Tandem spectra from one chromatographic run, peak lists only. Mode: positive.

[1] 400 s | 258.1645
STRONG [20-100%]:
97.998; 101.984; 107.088; 121.102; 136.930; 140.920; 151.078; 158.080; 160.924; 171.961; 182.936; 192.882; 194.969; 198.922; 211.067; 212.924; 213.078; 213.168; 217.937; 218.943; 219.938; 221.933; 222.108; 234.935; 236.950; 241.122; 252.951; 253.113

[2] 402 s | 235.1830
STRONG [20-100%]:
95.083; 108.051; 118.944; 119.083; 129.077; 134.940; 135.942; 143.996; 148.063; 152.953; 155.921; 157.014; 167.917; 186.938; 191.922; 194.909; 198.913; 201.958; 212.921; 216.937
WEAK [0-20%]:
97.988; 182.931

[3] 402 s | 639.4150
STRONG [20-100%]:
318.140; 323.276; 639.418
WEAK [0-20%]:
121.100; 135.119; 177.160; 187.157; 239.133; 256.031; 264.199; 276.930; 293.136; 328.868; 359.298; 381.091; 382.285; 399.280; 416.847; 425.317; 428.867; 437.365; 467.923; 502.917; 508.457; 578.143; 586.167; 599.814; 617.484

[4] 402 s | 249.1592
STRONG [20-100%]:
97.100; 97.990; 107.085; 121.045; 121.102; 123.119; 128.049; 130.052; 135.054; 135.116; 144.066; 145.104; 146.060; 156.055; 162.947; 166.941; 166.972; 193.128; 198.113; 200.922; 201.162; 207.076; 213.160; 221.105; 233.084; 235.106; 237.112; 239.132

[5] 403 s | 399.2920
STRONG [20-100%]:
95.086; 107.087; 109.102; 119.086; 121.102; 122.104; 123.119; 135.119; 137.135; 147.118; 149.133; 159.121; 163.149; 177.165; 181.124; 189.167; 195.141; 201.189; 203.183; 213.164; 235.168; 239.132; 245.225; 257.143; 263.203; 323.279; 341.286; 359.299

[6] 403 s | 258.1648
STRONG [20-100%]:
95.085; 119.046; 121.039; 122.112; 123.039; 126.053; 130.057; 141.062; 143.090; 147.121; 148.065; 158.932; 164.082; 171.086; 175.029; 177.160; 198.116; 203.179; 205.067; 208.128; 214.163; 214.939; 216.942; 217.193; 229.204; 236.950; 239.134; 252.948

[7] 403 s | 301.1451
STRONG [20-100%]:
121.104; 129.020; 133.107; 137.021; 153.150; 156.018; 161.057; 195.912; 205.096; 215.885; 239.134; 257.108; 257.145; 259.187; 261.167; 266.888; 275.157; 293.166
WEAK [0-20%]:
123.117; 132.997; 171.034; 187.075; 189.002; 193.106; 199.031; 230.938; 234.929; 267.216

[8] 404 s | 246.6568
STRONG [20-100%]:
91.053; 95.088; 109.104; 113.024; 114.032; 126.056; 129.049; 132.058; 135.057; 135.117; 137.053; 145.104; 147.001; 147.117; 153.010; 153.079; 157.071; 159.115; 171.082; 175.076; 178.099; 191.104; 194.905; 213.084; 217.200; 226.148; 239.096; 239.133

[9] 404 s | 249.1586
STRONG [20-100%]:
95.086; 97.995; 105.073; 116.042; 119.041; 121.104; 122.037; 135.119; 136.051; 137.066; 143.054; 144.064; 146.074; 149.136; 155.073; 161.130; 163.152; 164.076; 189.175; 192.941; 198.111; 205.053; 213.164; 215.186; 217.135; 217.215; 239.135; 247.110

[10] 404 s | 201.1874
STRONG [20-100%]:
116.929; 116.951; 120.957; 122.949; 139.017; 140.962; 150.962; 156.976; 158.975; 159.969; 160.963; 165.029; 176.983; 178.998; 179.979; 194.894; 194.989
WEAK [0-20%]:
97.992; 101.952; 121.032; 141.964; 156.994; 168.968; 170.096; 177.192

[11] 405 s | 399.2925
STRONG [20-100%]:
94.074; 95.085; 109.104; 121.103; 135.118; 149.134; 161.134; 163.149; 175.149; 178.165; 185.132; 189.166; 195.141; 257.143; 263.199; 341.286; 359.302
WEAK [0-20%]:
107.087; 145.104; 147.117; 150.135; 159.124; 163.111; 203.179; 209.149; 239.137; 245.230; 360.299

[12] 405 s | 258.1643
STRONG [20-100%]:
97.990; 105.066; 109.102; 119.044; 134.945; 135.057; 136.949; 144.060; 159.075; 167.101; 175.150; 184.090; 187.122; 188.046; 199.919; 200.928; 218.939; 221.936; 230.947; 233.069; 234.936; 236.954; 239.136; 240.146; 241.190; 241.938; 253.072; 254.950

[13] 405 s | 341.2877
STRONG [20-100%]:
95.085; 107.089; 121.104; 131.084; 143.087; 145.101; 155.042; 159.123; 177.160; 183.036; 189.163; 212.931; 214.170; 226.049; 233.905; 239.134; 240.135; 241.202; 242.918; 260.901; 261.901; 264.022; 275.134; 275.158; 276.166; 290.135; 299.137; 323.269

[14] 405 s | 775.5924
STRONG [20-100%]:
104.113; 107.968; 184.074; 245.144; 359.306; 382.865; 399.293; 399.351; 400.308; 420.198; 444.105; 497.806; 510.798; 615.265; 641.173; 650.697; 679.229; 706.415; 714.228; 734.161; 772.156; 773.414; 773.489; 773.627
WEAK [0-20%]:
598.795; 681.181; 690.704; 718.004

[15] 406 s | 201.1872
STRONG [20-100%]:
109.100; 116.925; 122.952; 140.960; 141.954; 158.971; 170.090; 173.115; 174.987; 176.983; 177.016; 181.011
WEAK [0-20%]:
113.942; 116.977; 120.954; 138.966; 139.960; 142.992; 150.956; 154.948; 157.965; 159.973; 168.966; 170.969; 173.988; 174.911; 177.980; 194.908

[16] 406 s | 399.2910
STRONG [20-100%]:
91.055; 109.094; 121.102; 124.126; 135.120; 149.131; 150.140; 161.129; 190.166; 195.140; 199.148; 213.168; 232.887; 233.099; 236.919; 269.227; 290.899; 292.895; 300.053; 300.274; 307.162; 310.933; 321.375; 325.291; 332.375; 338.897; 342.276; 359.307

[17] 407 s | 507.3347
STRONG [20-100%]:
507.335
WEAK [0-20%]:
197.131; 199.146; 227.125; 250.089; 292.864; 293.904; 294.897; 339.260; 349.821; 350.875; 354.872; 359.294; 363.889; 370.333; 370.874; 371.218; 386.851; 388.902; 396.834; 397.861; 411.218; 422.870; 424.825; 427.055; 453.485; 480.836; 505.360

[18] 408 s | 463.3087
STRONG [20-100%]:
463.309
WEAK [0-20%]:
133.107; 155.015; 184.106; 219.155; 245.162; 274.906; 280.931; 307.158; 311.878; 320.969; 324.881; 348.884; 359.879; 366.856; 371.878; 373.892; 377.195; 378.202; 380.330; 380.835; 382.441; 399.172; 407.337; 410.827; 419.721; 439.211; 443.312

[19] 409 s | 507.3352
STRONG [20-100%]:
507.333
WEAK [0-20%]:
112.049; 121.102; 153.128; 171.068; 236.916; 240.915; 248.951; 311.140; 317.247; 319.185; 329.858; 335.196; 355.224; 356.832; 367.993; 388.903; 396.846; 402.871; 403.846; 412.931; 415.183; 419.252; 422.355; 433.197; 449.088; 478.809; 505.362

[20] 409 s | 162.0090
STRONG [20-100%]:
106.959; 117.056; 118.066; 121.093; 133.978; 134.103; 135.107; 140.969; 145.080; 146.084; 148.111; 152.955
WEAK [0-20%]:
124.861; 125.143; 134.002

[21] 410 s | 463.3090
STRONG [20-100%]:
463.308
WEAK [0-20%]:
130.064; 145.022; 151.086; 188.116; 199.097; 205.119; 243.129; 251.207; 273.167; 282.903; 304.895; 329.897; 335.203; 337.170; 340.845; 345.879; 347.028; 370.888; 377.187; 378.203; 379.260; 392.039; 394.886; 398.890; 415.017; 415.260; 418.967

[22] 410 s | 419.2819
STRONG [20-100%]:
419.282
WEAK [0-20%]:
125.132; 127.038; 131.083; 142.096; 146.982; 166.995; 175.148; 197.078; 206.932; 222.910; 269.923; 276.920; 288.879; 293.136; 295.855; 302.892; 329.085; 343.208; 350.874; 353.217; 358.292; 363.164; 366.871; 367.367; 375.240; 394.891; 396.854

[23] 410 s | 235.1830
STRONG [20-100%]:
116.937; 119.089; 140.920; 144.910; 153.074; 154.040; 165.927; 166.941; 170.959; 174.929; 181.049; 185.907; 186.936; 194.902; 198.921; 200.944; 208.956; 210.914; 213.081; 214.915; 217.162; 218.925; 218.966

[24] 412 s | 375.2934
STRONG [20-100%]:
109.105; 119.089; 121.100; 133.104; 135.121; 144.099; 147.118; 149.095; 161.136; 175.151; 181.117; 193.090; 207.136; 215.171; 216.186; 258.884; 261.186; 269.305; 274.923; 276.893; 294.909; 312.913; 321.265; 321.943; 329.886; 330.919; 340.875; 358.891

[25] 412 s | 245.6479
STRONG [20-100%]:
130.996; 135.119; 143.085; 150.097; 155.000; 155.084; 158.090; 159.118; 165.095; 170.104; 173.091; 173.138; 174.104; 176.901; 179.110; 182.923; 185.131; 186.909; 192.929; 203.105; 203.145; 203.915; 207.126; 210.934; 215.134; 216.127; 224.959; 225.136

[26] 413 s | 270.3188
STRONG [20-100%]:
97.988; 107.087; 109.104; 122.105; 124.010; 133.096; 136.051; 143.045; 149.030; 149.125; 151.086; 164.801; 173.023; 173.136; 175.904; 177.023; 194.114; 198.139; 206.126; 207.124; 216.125; 217.021; 217.094; 217.972; 233.936; 259.043; 264.918; 268.252

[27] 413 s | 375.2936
STRONG [20-100%]:
107.088; 118.071; 133.103; 135.118; 136.118; 147.120; 161.134; 163.150; 173.130; 175.146; 191.057; 211.152; 213.167; 258.881; 268.298; 269.224; 269.322; 271.889; 273.891; 276.895; 294.910; 301.223; 312.916; 313.877; 315.183; 326.282; 339.095; 339.229

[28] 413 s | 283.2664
STRONG [20-100%]:
95.088; 110.061; 111.124; 135.131; 141.019; 158.972; 182.926; 184.928; 184.961; 196.914; 198.918; 200.950; 217.065; 221.930; 226.930; 230.902; 232.929; 232.960; 234.934; 240.946; 241.122; 252.926; 254.918; 260.939; 262.938; 269.920; 270.022; 270.918

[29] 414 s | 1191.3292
STRONG [20-100%]:
270.319; 271.323
WEAK [0-20%]:
177.121; 271.007; 272.319; 273.160; 401.358; 477.255; 922.048; 923.015; 937.285; 944.023; 977.941; 1015.598; 1033.591; 1048.701; 1064.700; 1082.862; 1088.705; 1105.349; 1106.739

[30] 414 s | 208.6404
STRONG [20-100%]:
107.968; 110.977; 115.005; 116.012; 119.015; 122.947; 134.976; 135.112; 153.029; 156.939; 156.978; 157.019; 164.020; 167.042; 168.041; 171.042; 174.945; 176.986; 181.045; 184.961; 185.050; 189.042; 195.070; 196.074; 197.084; 199.066; 201.087; 203.070

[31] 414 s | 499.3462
STRONG [20-100%]:
322.221; 335.261; 406.249; 433.199; 481.165; 481.336; 482.338; 499.346
WEAK [0-20%]:
177.945; 230.050; 265.249; 302.146; 339.228; 344.219; 357.235; 379.173; 397.242; 415.187; 415.248; 418.816; 420.182; 426.204; 433.267; 440.376; 450.260; 459.383; 463.140; 473.225

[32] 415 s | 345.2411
STRONG [20-100%]:
106.054; 130.044; 136.125; 171.063; 177.052; 180.958; 205.113; 229.115; 246.095; 257.150; 265.151; 277.155; 283.121; 283.161; 300.912; 301.171; 303.157; 305.232; 312.180; 322.929; 325.201; 326.203; 329.210; 336.232; 339.216; 341.239; 343.217; 345.240

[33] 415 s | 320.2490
STRONG [20-100%]:
95.108; 98.105; 107.085; 111.081; 113.098; 121.104; 125.097; 126.136; 135.117; 139.114; 143.115; 149.131; 150.136; 153.091; 153.129; 167.145; 177.168; 181.057; 181.162; 195.075; 195.173; 205.200; 209.195; 223.205; 237.078; 237.119; 247.244; 263.129

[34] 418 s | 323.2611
STRONG [20-100%]:
96.089; 97.104; 101.060; 101.098; 105.074; 109.102; 111.083; 111.118; 121.105; 123.115; 125.099; 130.928; 139.135; 149.141; 163.150; 165.162; 167.150; 177.166; 186.228; 212.057; 215.096; 216.898; 243.135; 247.114; 247.245; 265.151; 284.166; 321.211

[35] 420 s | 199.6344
STRONG [20-100%]:
138.952; 140.961; 153.024; 156.963; 158.974; 174.975; 176.982; 194.998
WEAK [0-20%]:
96.994; 100.078; 100.950; 112.110; 122.953; 128.991; 134.946; 135.013; 139.013; 139.095; 142.101; 144.946; 151.034; 162.962; 171.965; 172.022; 175.030; 181.999; 182.055; 195.071

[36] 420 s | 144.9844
STRONG [20-100%]:
103.956; 104.012; 105.955; 106.004; 106.966; 111.013; 112.040; 115.967; 116.925; 123.963; 131.065

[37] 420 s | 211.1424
STRONG [20-100%]:
106.954; 113.020; 119.015; 122.949; 123.011; 133.981; 139.008; 153.021; 153.039; 157.016; 157.963; 158.095; 158.929; 161.960; 165.054; 167.042; 168.925; 171.033; 173.133; 181.058; 185.050; 195.072; 199.065; 200.076; 203.063; 209.088

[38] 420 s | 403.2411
STRONG [20-100%]:
149.099; 217.080; 222.055; 222.150; 232.938; 274.860; 282.913; 285.221; 293.252; 295.161; 315.215; 321.211; 322.239; 324.218; 328.893; 329.048; 339.227; 340.238; 341.356; 355.228; 357.235; 359.255; 361.236; 361.898; 365.222; 366.265; 368.657; 388.352

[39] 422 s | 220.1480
STRONG [20-100%]:
95.085; 97.991; 101.952; 116.932; 133.105; 134.940; 140.965; 144.936; 150.949; 151.980; 152.953; 158.968; 162.936; 164.120; 167.029; 173.125; 176.980; 180.958; 181.054; 182.969; 183.055; 185.053; 196.950; 203.057; 210.099; 211.102; 212.919; 217.080

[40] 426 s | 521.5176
STRONG [20-100%]:
245.225; 282.906; 342.917; 343.234; 360.907; 386.855; 395.487; 395.855; 406.988; 410.827; 432.857; 436.808; 437.790; 438.857; 442.487; 449.038; 451.842; 453.206; 463.247; 467.217; 469.474; 475.132; 486.096; 491.172; 498.499; 501.146; 508.987; 519.383

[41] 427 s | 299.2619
STRONG [20-100%]:
91.059; 93.069; 95.088; 96.091; 99.079; 105.068; 107.085; 109.102; 111.080; 122.103; 135.117; 137.128; 141.135; 147.115; 151.115; 153.056; 161.138; 162.145; 169.062; 171.032; 185.142; 194.910; 196.978; 205.866; 236.928; 242.905; 245.876; 256.047

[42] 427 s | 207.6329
STRONG [20-100%]:
109.102; 113.060; 115.007; 122.048; 131.057; 137.135; 139.095; 140.081; 141.095; 144.063; 149.082; 150.102; 150.138; 154.105; 157.933; 159.103; 160.103; 168.111; 169.109; 173.123; 178.113; 178.208; 187.070; 187.118; 192.957; 196.123; 197.190; 203.063

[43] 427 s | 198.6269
STRONG [20-100%]:
97.076; 97.992; 112.933; 113.067; 121.100; 122.947; 123.013; 124.084; 138.955; 140.962; 141.938; 150.099; 156.962; 158.971; 171.980; 173.967; 174.973; 175.971; 176.981; 183.128; 189.062; 192.990; 195.103; 196.986
WEAK [0-20%]:
96.994; 118.004; 149.082; 178.110

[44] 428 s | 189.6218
STRONG [20-100%]:
98.043; 104.057; 106.060; 109.105; 113.052; 114.078; 127.070; 130.067; 131.035; 131.051; 131.074; 133.064; 137.023; 137.952; 138.094; 140.079; 145.968; 153.103; 157.019; 159.103; 167.001; 167.043; 168.114; 169.057; 174.135; 177.067; 177.115; 187.078

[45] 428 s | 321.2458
STRONG [20-100%]:
105.072; 119.085; 123.013; 128.084; 135.126; 155.030; 166.086; 169.054; 172.074; 179.057; 181.062; 183.073; 183.117; 184.120; 187.070; 229.079; 233.124; 234.892; 247.126; 252.929; 260.917; 271.135; 279.130; 292.200; 294.925; 301.022; 303.167; 308.209

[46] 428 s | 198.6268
STRONG [20-100%]:
95.090; 105.001; 114.100; 115.978; 122.057; 132.090; 140.961; 141.095; 150.099; 153.106; 154.973; 156.962; 158.971; 159.103; 160.101; 163.105; 164.965; 165.065; 167.045; 167.977; 171.033; 172.113; 174.974; 176.982; 181.053; 187.115; 194.994; 196.130

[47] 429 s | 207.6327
STRONG [20-100%]:
105.072; 108.998; 113.063; 123.117; 131.071; 132.088; 141.094; 141.133; 149.086; 150.099; 159.105; 160.102; 163.108; 168.110; 177.119; 178.115; 187.118; 187.192; 193.056; 195.073
WEAK [0-20%]:
95.088; 113.042; 115.043; 125.987; 147.074; 154.097; 169.111; 189.048

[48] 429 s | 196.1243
STRONG [20-100%]:
93.075; 97.103; 98.980; 104.008; 107.089; 113.062; 113.961; 119.085; 122.070; 132.999; 138.953; 139.948; 140.080; 151.093; 154.050; 154.110; 155.968; 156.965; 157.940; 157.963; 158.977; 159.104; 162.943; 167.930; 175.978; 178.113; 187.118; 193.984

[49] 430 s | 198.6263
STRONG [20-100%]:
96.939; 123.117; 129.117; 131.058; 131.978; 134.943; 137.030; 138.947; 138.965; 139.008; 140.960; 141.130; 141.954; 147.117; 152.955; 156.963; 158.972; 159.106; 160.101; 161.196; 168.108; 170.967; 174.975; 176.005; 176.984; 177.113; 177.979; 178.114

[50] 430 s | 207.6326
STRONG [20-100%]:
100.050; 101.986; 107.089; 113.041; 113.062; 122.068; 125.985; 129.060; 131.052; 131.071; 132.088; 135.013; 140.080; 141.097; 149.084; 150.103; 151.098; 154.107; 155.037; 159.108; 165.059; 167.006; 169.107; 173.123; 178.115; 182.122; 187.119; 196.121

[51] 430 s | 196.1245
STRONG [20-100%]:
95.054; 116.932; 118.931; 138.951; 139.948; 148.089; 149.082; 156.966; 158.970; 159.104; 160.094; 167.034; 174.975; 183.071
WEAK [0-20%]:
113.940; 135.944; 141.878; 148.992; 159.085; 171.962; 192.937; 192.957
